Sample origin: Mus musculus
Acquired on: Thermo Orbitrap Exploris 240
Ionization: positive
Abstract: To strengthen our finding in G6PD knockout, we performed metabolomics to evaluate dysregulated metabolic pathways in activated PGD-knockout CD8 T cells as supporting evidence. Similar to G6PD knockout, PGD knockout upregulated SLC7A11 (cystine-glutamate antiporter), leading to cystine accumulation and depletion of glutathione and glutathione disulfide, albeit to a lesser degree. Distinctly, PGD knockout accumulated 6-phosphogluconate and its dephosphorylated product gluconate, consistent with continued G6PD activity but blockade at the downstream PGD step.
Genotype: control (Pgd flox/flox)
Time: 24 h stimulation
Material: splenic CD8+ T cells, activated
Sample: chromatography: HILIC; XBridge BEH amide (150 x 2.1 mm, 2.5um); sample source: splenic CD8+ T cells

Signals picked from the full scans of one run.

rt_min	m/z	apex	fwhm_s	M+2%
2.56	241.180	8.3e4	9	-
2.56	372.275	8.3e4	9	-
2.56	169.086	8.3e4	9	-
2.56	179.106	8.2e4	12	-
2.56	407.338	8.1e4	4	-
2.56	360.275	8.0e4	9	-
2.56	155.107	7.9e4	23	-
2.56	139.112	7.7e4	15	-
2.56	370.259	7.5e4	10	-
2.56	302.269	7.2e4	4	-
2.56	404.264	7.0e4	9	-
2.57	437.194	6.6e5	6	-
2.57	546.307	6.5e5	7	-
2.57	504.296	6.0e5	6	-
2.57	281.138	4.8e5	6	-
2.57	573.355	4.4e5	5	-
2.57	532.327	3.8e5	5	-
2.57	397.201	3.1e5	7	-
2.57	766.560	2.9e5	15	-
2.57	654.516	2.6e5	5	-
2.57	746.571	2.4e5	7	-
2.57	295.118	2.3e5	7	-
2.57	744.555	2.2e5	5	-
2.57	204.105	2.2e5	5	-
2.57	285.210	2.1e5	9	-
2.57	553.327	2.0e5	5	-
2.57	177.091	2.0e5	6	-
2.57	171.101	1.9e5	6	-
2.57	564.243	1.8e5	7	-
2.57	504.324	1.7e5	9	-
2.57	484.269	1.4e5	6	-
2.57	308.207	1.3e5	6	-
2.57	135.080	1.3e5	8	-
2.57	125.096	1.2e5	12	-
2.57	780.570	1.2e5	15	-
2.57	335.279	1.2e5	4	-
2.57	209.117	1.2e5	6	-
2.57	502.374	1.2e5	5	-
2.57	362.254	1.2e5	7	-
2.57	344.243	1.1e5	8	-
2.57	330.264	1.1e5	9	-
2.57	453.168	1.0e5	5	-
2.57	580.294	1.0e5	5	-
2.57	211.169	9.5e4	8	-
2.57	286.274	9.1e4	4	-
2.57	153.091	8.0e4	11	-
2.57	772.587	7.7e4	4	-
2.57	163.075	7.1e4	13	-
2.57	819.581	6.9e4	4	-
2.59	626.484	5.6e5	6	-
2.59	502.281	4.5e5	7	-
2.59	516.390	3.1e5	5	-
2.59	527.312	3.0e5	7	-
2.59	241.184	2.0e5	8	-
2.59	718.539	1.9e5	5	-
2.59	461.251	1.7e5	5	-
2.59	545.322	1.7e5	6	-
2.59	372.259	1.6e5	9	-
2.59	239.164	1.6e5	14	-
2.59	231.195	1.5e5	4	-
2.59	530.312	1.5e5	6	-
2.59	674.317	1.4e5	6	-
2.59	357.050	1.4e5	9	-
2.59	606.291	1.2e5	7	-
2.59	185.117	1.2e5	8	-
2.59	199.180	1.2e5	76	-
2.59	410.348	1.1e5	5	-
2.59	486.266	1.1e5	6	-
2.59	300.290	1.0e5	12	-
2.59	280.191	9.8e4	5	-
2.59	167.106	9.6e4	8	-
2.59	239.128	7.7e4	17	-
2.59	374.290	6.4e4	11	-
2.59	187.180	6.4e4	20	-
2.61	554.463	5.7e5	5	-
2.61	258.206	4.6e5	10	-
2.61	183.101	4.4e5	5	-
2.61	568.479	4.3e5	5	-
2.61	396.332	2.9e5	4	-
2.61	151.123	2.7e5	4	-
2.61	165.091	2.5e5	4	-
2.61	318.227	2.0e5	7	-
2.61	546.400	2.0e5	5	-
2.61	228.159	1.8e5	6	-
2.61	209.165	1.7e5	4	-
2.61	244.191	1.5e5	9	-
2.61	288.181	1.4e5	9	-
2.61	260.222	1.3e5	4	-
2.61	197.153	1.3e5	12	-
2.61	486.285	1.3e5	5	-
2.61	162.128	1.2e5	5	-
2.61	501.297	1.1e5	4	-
2.61	374.254	9.3e4	17	-
2.61	329.237	8.6e4	10	-
2.61	200.164	8.2e4	7	-
2.61	334.259	7.7e4	17	-
2.62	387.193	5.2e5	5	-
2.62	274.201	4.9e5	5	-
2.62	228.196	4.7e5	5	-
2.62	445.234	4.2e5	5	-
2.62	290.196	3.8e5	5	-
2.62	217.107	3.8e5	4	-
2.62	500.304	3.7e5	4	-
2.62	211.133	2.6e5	11	-
2.62	612.505	2.3e5	5	-
2.62	262.165	2.3e5	4	-
2.62	433.253	2.3e5	3	-
2.62	192.102	2.3e5	5	-
2.62	219.899	2.1e5	11	-
2.62	237.946	2.1e5	8	-
2.62	367.115	2.1e5	4	-
2.62	239.944	2.1e5	6	-
2.62	366.249	1.9e5	11	-
2.62	221.897	1.8e5	11	-
2.62	670.511	1.8e5	4	-
2.62	246.170	1.8e5	4	-
2.62	302.233	1.7e5	8	-
2.62	560.416	1.7e5	3	-
2.62	144.138	1.6e5	16	-
2.62	302.196	1.6e5	7	-
2.62	260.185	1.5e5	5	-
2.62	454.375	1.5e5	4	-
2.62	207.159	1.4e5	5	-
2.62	376.269	1.4e5	10	-
2.62	392.265	1.2e5	12	-
2.62	288.217	1.1e5	11	-
2.62	177.044	1.1e5	13	-
2.62	324.846	1.1e5	7	-
2.62	265.977	1.1e5	9	-
2.62	229.143	1.0e5	4	-
2.62	267.975	1.0e5	8	-
2.62	304.212	9.7e4	11	-
2.62	372.347	9.5e4	7	-
2.62	262.201	9.5e4	7	-
2.62	276.217	9.4e4	16	-
2.62	130.966	8.6e4	16	-
2.62	482.295	8.0e4	5	-
2.62	464.283	6.8e4	4	-
2.64	233.915	6.0e5	12	-
2.64	235.913	5.3e5	12	-
2.64	335.106	3.6e5	13	-
2.64	310.201	3.5e5	5	-
2.64	440.359	2.7e5	4	-
2.64	714.263	2.3e5	3	-
2.64	598.489	2.2e5	5	-
2.64	224.186	1.9e5	4	-
2.64	278.175	1.9e5	6	-
2.64	360.311	1.8e5	7	-
2.64	149.013	1.8e5	15	-
2.64	299.233	1.8e5	4	-
2.64	474.250	1.6e5	4	-
2.64	393.159	1.6e5	5	-
2.64	438.128	1.5e5	5	-
2.64	348.238	1.4e5	16	-
2.64	320.243	1.1e5	8	-
2.64	276.180	9.2e4	4	-
2.64	237.911	8.9e4	11	-
2.64	254.175	8.7e4	16	-
2.64	218.154	6.8e4	5	-
2.66	300.181	2.1e5	5	-
2.66	593.345	1.8e5	5	-
2.66	176.070	1.8e5	5	-
2.66	268.212	1.4e5	5	-
2.66	590.427	1.4e5	5	-
2.66	577.519	1.0e5	6	-
2.66	498.400	9.3e4	8	-
2.66	371.101	8.1e4	7	-
2.66	426.343	7.3e4	5	-
2.66	408.195	7.3e4	4	-
2.68	297.133	6.1e5	5	-
2.68	193.086	8.6e4	5	-
2.68	656.531	7.9e4	5	-
2.70	190.089	3.7e5	5	-
2.70	330.191	3.0e5	6	-
2.70	301.212	2.3e5	5	-
2.70	484.385	2.1e5	6	-
2.70	214.180	1.7e5	6	-
2.70	232.190	8.3e4	5	-
2.70	312.238	7.0e4	4	-
2.70	257.186	4.5e4	4	-
2.71	288.253	4.1e5	5	-
2.71	431.207	3.7e5	5	-
2.71	528.411	2.2e5	5	-
2.71	831.272	1.9e5	5	-
2.71	154.122	1.8e5	5	-
2.71	634.453	1.8e5	5	-
2.71	470.369	1.4e5	5	-
2.71	332.279	1.3e5	8	-
2.71	134.096	1.3e5	12	-
2.71	700.557	1.1e5	4	-
2.71	542.427	1.0e5	5	-
2.71	155.154	9.3e4	4	-
2.71	665.208	8.2e4	4	-
2.71	308.186	7.3e4	11	-
2.71	628.195	7.2e4	5	-
2.71	489.260	7.1e4	4	-
2.71	269.211	7.0e4	4	-
2.71	350.253	6.8e4	9	-
2.71	344.316	6.6e4	10	-
2.71	228.170	6.2e4	8	-
